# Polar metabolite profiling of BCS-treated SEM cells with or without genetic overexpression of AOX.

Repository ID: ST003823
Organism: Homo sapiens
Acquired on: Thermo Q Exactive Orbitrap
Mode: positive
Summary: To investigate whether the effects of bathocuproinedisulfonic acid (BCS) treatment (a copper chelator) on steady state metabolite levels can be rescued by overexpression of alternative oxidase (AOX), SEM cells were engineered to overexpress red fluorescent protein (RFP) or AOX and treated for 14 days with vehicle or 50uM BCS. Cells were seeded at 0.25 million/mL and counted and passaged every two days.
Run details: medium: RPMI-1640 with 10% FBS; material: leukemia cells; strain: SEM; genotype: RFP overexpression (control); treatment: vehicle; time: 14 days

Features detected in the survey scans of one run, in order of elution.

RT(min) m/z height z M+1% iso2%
10.21 422.034 2.2e5 - - -
10.21 168.065 2.0e5 - - -
10.21 255.008 1.2e5 - - -
10.21 348.068 1.2e5 - - -
10.21 260.052 1.2e5 - - -
10.21 451.117 1.1e5 - - -
10.21 126.055 9.5e4 - - -
10.21 96.044 6.9e4 - - -
10.21 298.077 6.5e4 - - -
10.21 426.988 6.2e4 - - -
10.21 239.066 5.0e4 - - -
10.21 253.066 4.4e4 - - -
10.21 109.101 4.2e4 - - -
10.21 89.079 4.1e4 - - -
10.21 71.085 4.0e4 - - -
10.21 197.117 4.0e4 - - -
10.21 227.164 4.0e4 - - -
10.21 388.143 3.7e4 - - -
10.23 230.065 2.6e5 - - -
10.23 652.048 1.9e5 1 24 -
10.23 615.149 1.7e5 - - -
10.23 255.064 9.7e4 - - -
10.23 322.016 9.5e4 - - -
10.23 141.041 7.0e4 - - -
10.23 286.116 6.2e4 - - -
10.23 159.157 4.0e4 - - -
10.23 307.065 3.8e4 - - -
10.23 304.065 3.8e4 - - -
10.23 912.157 3.7e4 - - -
10.26 350.070 1.9e5 - - -
10.26 278.086 1.5e5 - - -
10.26 324.057 1.4e5 - - -
10.26 360.112 1.2e5 - - -
10.26 186.062 1.1e5 - - -
10.26 324.091 8.4e4 - - -
10.26 296.096 4.8e4 - - -
10.26 112.050 4.7e4 - - -
10.26 325.075 3.8e4 - - -
10.26 403.303 3.7e4 - - -
10.28 276.118 1.4e5 - - -
10.28 174.998 7.0e4 - - -
10.28 173.056 6.4e4 - - -
10.28 322.075 5.9e4 - - -
10.28 236.998 4.2e4 - - -
10.31 365.067 1.9e5 - - -
10.31 235.092 1.1e5 - - -
10.33 757.080 2.6e5 1 25 -
10.33 241.031 2.1e5 - - -
10.33 251.040 8.8e4 - - -
10.33 647.454 3.7e4 - - -
10.36 231.097 5.3e5 1 11 -
10.36 248.123 7.2e4 - - -
10.36 248.042 5.8e4 - - -
10.36 248.076 4.3e4 - - -
10.38 231.011 3.1e5 - - -
10.38 277.138 9.1e4 - - -
10.38 187.071 7.4e4 - - -
10.38 271.027 7.0e4 - - -
10.38 414.075 6.1e4 - - -
10.38 347.166 4.6e4 - - -
10.38 262.150 4.3e4 - - -
10.38 246.985 4.0e4 - - -
10.41 209.003 1.6e5 - - -
10.43 252.992 8.1e4 - - -
10.43 204.134 4.8e4 - - -
10.43 274.974 4.1e4 - - -
10.43 268.103 4.0e4 - - -
10.43 363.052 3.6e4 - - -
10.46 232.140 1.4e5 - - -
10.46 349.052 5.0e4 - - -
10.49 88.112 5.6e5 - - -
10.49 221.076 1.8e5 - - -
10.49 129.138 8.0e4 - - -
10.49 142.026 5.7e4 - - -
10.49 156.987 3.5e4 - - -
10.51 390.062 1.4e5 - - -
10.51 243.964 6.9e4 - - -
10.51 221.003 5.8e4 - - -
10.51 181.008 3.9e4 - - -
10.54 146.165 2.7e5 - - -
10.54 332.060 7.4e4 - - -
10.54 176.139 3.8e4 - - -
10.54 178.159 3.7e4 - - -
10.59 368.080 8.1e4 - - -
10.61 335.072 3.8e5 1 12 -
10.61 245.113 1.1e5 - - -
10.61 319.159 9.8e4 - - -
10.61 285.093 6.4e4 - - -
10.61 402.032 5.0e4 - - -
10.61 86.096 3.9e4 - - -
10.61 172.169 3.8e4 - - -
10.64 290.145 3.1e5 - - -
10.64 118.079 2.9e5 - - -
10.64 248.087 2.0e5 - - -
10.64 184.082 1.0e5 - - -
10.64 475.093 1.0e5 - - -
10.64 357.054 1.0e5 - - -
10.64 250.050 8.9e4 - - -
10.64 110.071 8.4e4 - - -
10.64 307.025 7.0e4 - - -
10.64 283.018 6.9e4 - - -
10.64 164.091 6.1e4 - - -
10.64 263.054 5.8e4 - - -
10.64 243.026 5.3e4 - - -
10.64 264.047 5.3e4 - - -
10.64 184.084 4.9e4 - - -
10.64 301.069 4.6e4 - - -
10.64 160.097 4.5e4 - - -
10.64 294.226 4.1e4 - - -
10.66 232.042 4.3e5 - - -
10.66 234.077 3.9e5 - - -
10.66 281.029 3.9e5 - - -
10.66 383.114 2.0e5 - - -
10.66 230.027 1.7e5 - - -
10.66 214.032 1.7e5 - - -
10.66 89.107 1.5e5 - - -
10.66 391.100 1.4e5 - - -
10.66 262.103 1.3e5 - - -
10.66 186.077 1.3e5 - - -
10.66 184.065 1.2e5 - - -
10.66 164.084 1.2e5 - - -
10.66 261.120 1.0e5 - - -
10.66 233.026 9.5e4 - - -
10.66 338.075 8.4e4 - - -
10.66 387.069 8.0e4 - - -
10.66 263.041 7.6e4 - - -
10.66 868.130 7.3e4 - - -
10.66 297.002 6.7e4 - - -
10.66 219.026 6.5e4 - - -
10.66 260.043 6.4e4 - - -
10.66 385.002 6.4e4 - - -
10.66 386.145 5.6e4 - - -
10.66 253.179 5.3e4 - - -
10.66 246.000 5.2e4 - - -
10.66 245.056 5.1e4 - - -
10.66 337.060 5.0e4 - - -
10.66 230.175 3.8e4 - - -
10.66 186.196 3.7e4 - - -
10.66 182.027 3.6e4 - - -
10.69 184.048 2.9e5 - - -
10.69 262.139 1.3e5 - - -
10.69 184.066 9.7e4 - - -
10.69 369.052 9.5e4 - - -
10.69 301.015 6.5e4 - - -
10.69 134.027 5.0e4 - - -
10.69 386.990 4.4e4 - - -
10.69 398.991 4.3e4 - - -
10.69 198.097 4.1e4 - - -
10.69 212.149 4.0e4 - - -
10.71 299.036 3.9e5 1 14 -
10.71 277.054 9.4e4 - - -
10.71 347.057 8.5e4 - - -
10.71 347.070 7.4e4 - - -
10.71 365.008 4.6e4 - - -
10.71 120.044 3.7e4 - - -
10.71 178.993 3.7e4 - - -
10.74 315.010 1.0e5 - - -
10.74 304.160 9.5e4 - - -
10.77 142.948 9.2e4 - - -
10.77 190.050 7.8e4 - - -
10.77 389.129 4.7e4 - - -
10.79 322.112 8.5e4 - - -
10.82 278.086 3.2e5 - - -
10.82 321.091 2.5e5 - - -
10.82 170.057 1.8e5 - - -
10.82 258.109 1.5e5 - - -
10.82 324.091 1.2e5 - - -
10.82 447.066 9.3e4 - - -
10.82 257.076 6.2e4 - - -
10.82 289.053 5.4e4 - - -
10.82 324.057 5.3e4 - - -
10.82 342.101 4.2e4 - - -
10.82 294.081 3.9e4 - - -
10.82 155.081 3.7e4 - - -
10.87 252.992 4.1e5 - - -
10.87 164.128 1.2e5 - - -
10.87 268.966 8.1e4 - - -
10.87 414.949 6.7e4 - - -
10.87 196.982 5.6e4 - - -
10.87 261.071 5.3e4 - - -
10.87 276.154 5.0e4 - - -
10.87 336.022 4.0e4 - - -
10.89 181.008 2.5e5 - - -
10.89 482.995 1.4e5 - - -
10.89 340.086 9.3e4 - - -
10.89 476.978 7.4e4 - - -
10.89 461.001 5.8e4 - - -
10.89 165.051 5.8e4 - - -
10.89 348.054 5.4e4 - - -
10.89 304.065 4.5e4 - - -
10.89 162.998 4.1e4 - - -
10.89 392.967 3.8e4 - - -
10.92 367.096 2.3e5 1 14 -
10.92 389.078 1.6e5 - - -
10.92 337.030 1.4e5 - - -
10.92 273.036 1.4e5 - - -
10.92 454.996 1.1e5 - - -
10.92 205.081 8.2e4 - - -
10.92 468.999 6.2e4 - - -
10.92 313.028 5.7e4 - - -
10.92 489.084 5.3e4 - - -
10.92 360.138 4.4e4 - - -
10.92 319.019 4.1e4 - - -
10.92 228.122 3.6e4 - - -
10.94 246.984 2.6e5 - - -
10.94 442.061 1.8e5 - - -
10.94 313.065 1.3e5 - - -
10.94 349.086 1.3e5 - - -
10.94 447.017 1.2e5 - - -
10.94 462.991 6.2e4 - - -
10.94 364.097 4.7e4 - - -
10.94 366.064 4.3e4 - - -
10.94 383.011 3.9e4 - - -
10.94 441.065 3.7e4 - - -
10.97 226.055 5.2e5 - - -
10.97 331.076 1.0e5 - - -
10.97 334.076 6.0e4 - - -
10.97 775.945 5.5e4 - - -
10.97 190.034 5.1e4 - - -
10.97 254.087 4.4e4 - - -
10.97 260.196 4.3e4 - - -
10.97 208.045 4.3e4 - - -
10.97 611.020 3.6e4 - - -
10.99 753.962 2.1e5 1 20 -
10.99 759.967 1.4e5 1 37 -
10.99 216.018 6.6e4 - - -
10.99 170.117 6.0e4 - - -
10.99 174.992 4.9e4 - - -
10.99 212.087 3.9e4 - - -
11.02 194.084 9.3e4 - - -
11.02 507.962 5.9e4 - - -
11.02 158.117 5.0e4 - - -
11.02 384.294 4.0e4 - - -
11.02 71.085 3.6e4 - - -
11.04 627.944 2.0e5 1 25 -
11.04 567.966 1.3e5 - - -
11.04 97.028 1.1e5 - - -
11.04 567.059 8.7e4 - - -
11.04 97.027 6.6e4 - - -
11.04 525.029 5.9e4 - - -
11.04 207.159 4.8e4 - - -
11.04 212.084 3.6e4 - - -
11.04 664.453 3.5e4 - - -
11.07 589.006 2.8e5 1 28 19
11.07 348.068 2.6e5 - - -
11.07 589.041 1.6e5 - - -
11.07 546.999 1.5e5 1 31 -
11.07 97.991 1.4e5 - - -
11.07 545.950 1.2e5 - - -
11.07 508.032 1.1e5 - - -
11.07 911.999 8.0e4 - - -
11.07 200.164 5.4e4 - - -
11.07 560.922 4.3e4 - - -
11.07 201.112 4.1e4 - - -
11.07 167.154 3.9e4 - - -
11.07 746.093 3.9e4 - - -
11.07 212.105 3.7e4 - - -
11.07 95.101 3.6e4 - - -
11.10 586.973 1.1e5 - - -
11.10 382.077 8.8e4 - - -
11.10 429.038 4.6e4 - - -
11.12 139.018 1.6e5 - - -
11.12 551.952 1.4e5 1 30 -
11.12 589.950 4.7e4 - - -
11.15 391.042 1.4e5 - - -
11.15 160.075 6.2e4 - - -
11.15 286.116 5.8e4 - - -
11.15 426.989 5.5e4 - - -
11.15 202.144 4.1e4 - - -
11.15 130.122 3.9e4 - - -
11.15 180.102 3.7e4 - - -
11.20 303.046 1.1e5 - - -
11.20 222.107 9.1e4 - - -
11.20 364.064 6.5e4 - - -
11.20 281.098 5.2e4 - - -
11.20 538.083 4.3e4 - - -
11.22 159.040 1.7e5 - - -
11.22 706.009 1.2e5 - - -
11.22 88.039 7.0e4 - - -
11.22 156.026 3.6e4 - - -
11.25 215.006 1.1e5 - - -
11.25 175.180 8.4e4 - - -
11.25 266.088 5.3e4 - - -
11.25 261.036 3.5e4 - - -
11.27 529.988 9.0e4 - - -
11.27 362.118 6.1e4 - - -
11.27 450.017 5.2e4 - - -
11.30 375.113 9.6e4 - - -
11.30 319.112 7.5e4 - - -
11.32 431.100 9.4e4 - - -
11.32 744.078 5.2e4 - - -
11.32 427.096 3.7e4 - - -
11.38 148.060 5.6e5 1 6 -
11.38 343.052 4.5e5 1 12 8
11.38 631.165 1.9e5 1 31 -
11.38 175.144 1.4e5 - - -
11.38 330.028 4.5e4 - - -
11.38 158.044 3.5e4 - - -
11.40 363.150 1.0e5 - - -
11.40 287.087 6.9e4 - - -
11.40 408.159 5.8e4 - - -
11.45 404.023 1.4e5 - - -
11.45 617.943 1.2e5 - - -
11.48 181.008 2.6e5 - - -
11.48 196.982 4.8e4 - - -
11.50 290.145 8.5e4 - - -
11.53 484.275 9.0e4 - - -
11.56 243.965 9.0e4 - - -
11.58 645.127 1.5e5 1 23 -
11.58 146.165 1.0e5 - - -
11.58 129.138 3.6e4 - - -
11.58 142.948 3.6e4 - - -
11.61 188.176 4.9e5 1 9 -
11.61 203.150 4.4e5 1 9 -
11.61 648.131 5.6e4 - - -
11.61 284.098 3.8e4 - - -
11.63 746.094 1.8e5 1 28 -
11.63 617.692 6.1e4 - - -
11.63 768.072 4.8e4 - - -
11.66 706.220 1.2e5 - - -
11.66 618.193 9.1e4 - - -
11.66 761.983 4.3e4 - - -
11.66 340.079 4.2e4 - - -
11.68 180.086 2.2e5 - - -
11.68 174.998 1.4e5 - - -
11.68 211.019 1.1e5 - - -
11.68 255.008 8.4e4 - - -
11.68 364.097 7.6e4 - - -
11.68 193.008 6.9e4 - - -
11.68 740.006 6.2e4 - - -
11.68 487.027 4.5e4 - - -
11.71 347.070 1.8e5 - - -
11.71 238.038 6.6e4 - - -
11.71 309.040 5.5e4 - - -
11.71 210.100 4.1e4 - - -
11.71 233.026 3.7e4 - - -
11.73 111.092 3.4e5 - - -
11.73 158.173 8.3e4 - - -
11.73 369.052 3.5e4 - - -
11.76 123.040 2.4e5 - - -
11.76 184.108 6.4e4 - - -
11.76 366.064 4.4e4 - - -
11.76 300.200 3.8e4 - - -
11.76 125.038 3.7e4 - - -
11.79 164.067 1.6e5 - - -
11.79 195.025 1.2e5 - - -
11.79 211.002 4.6e4 - - -
11.79 156.990 4.5e4 - - -
11.79 236.051 4.1e4 - - -
11.81 616.157 8.8e4 - - -
11.84 164.103 4.0e5 1 5 -
11.84 613.153 2.7e5 1 28 8
11.84 590.087 8.1e4 - - -
11.84 248.076 7.2e4 - - -
11.84 618.319 6.1e4 - - -
11.84 208.092 5.7e4 - - -
11.84 205.154 4.8e4 - - -
11.84 134.966 4.3e4 - - -
11.84 641.144 4.3e4 - - -
11.84 635.137 4.2e4 - - -
11.84 156.948 3.9e4 - - -
11.86 619.161 3.0e5 1 20 9
11.86 454.095 1.3e5 - - -
11.86 277.102 1.2e5 - - -
11.86 410.071 6.1e4 - - -
11.86 427.085 4.6e4 - - -
11.86 259.092 3.8e4 - - -
11.89 428.082 1.4e5 - - -
11.91 322.075 2.5e5 1 13 -
11.91 319.076 2.0e5 - - -
11.91 340.026 3.7e4 - - -
11.94 142.938 1.7e5 - - -
11.94 245.076 9.1e4 - - -
11.94 164.920 6.2e4 - - -
11.94 988.107 4.3e4 - - -
11.96 263.087 2.2e5 - - -
11.96 249.071 1.6e5 - - -
11.96 618.068 1.4e5 - - -
11.96 215.081 6.7e4 - - -
11.96 262.887 6.4e4 - - -
11.96 830.503 5.2e4 - - -
11.96 705.790 4.3e4 - - -
11.96 260.001 4.2e4 - - -
11.99 621.933 6.1e4 - - -
11.99 621.563 5.0e4 - - -
11.99 296.044 3.7e4 - - -
12.02 709.928 2.8e5 - - -
12.02 250.987 1.7e5 - - -
12.02 364.097 1.2e5 - - -
12.02 617.817 1.2e5 - - -
12.02 522.930 3.6e4 - - -
12.04 547.972 4.1e5 1 24 14
12.04 384.075 3.5e5 1 14 -
12.04 506.958 2.3e5 1 13 -
12.04 523.971 1.8e5 1 20 -
12.04 528.940 1.1e5 - - -
12.04 412.107 7.6e4 - - -
12.04 524.955 6.6e4 - - -
12.04 830.587 6.4e4 - - -
12.04 97.028 6.0e4 - - -
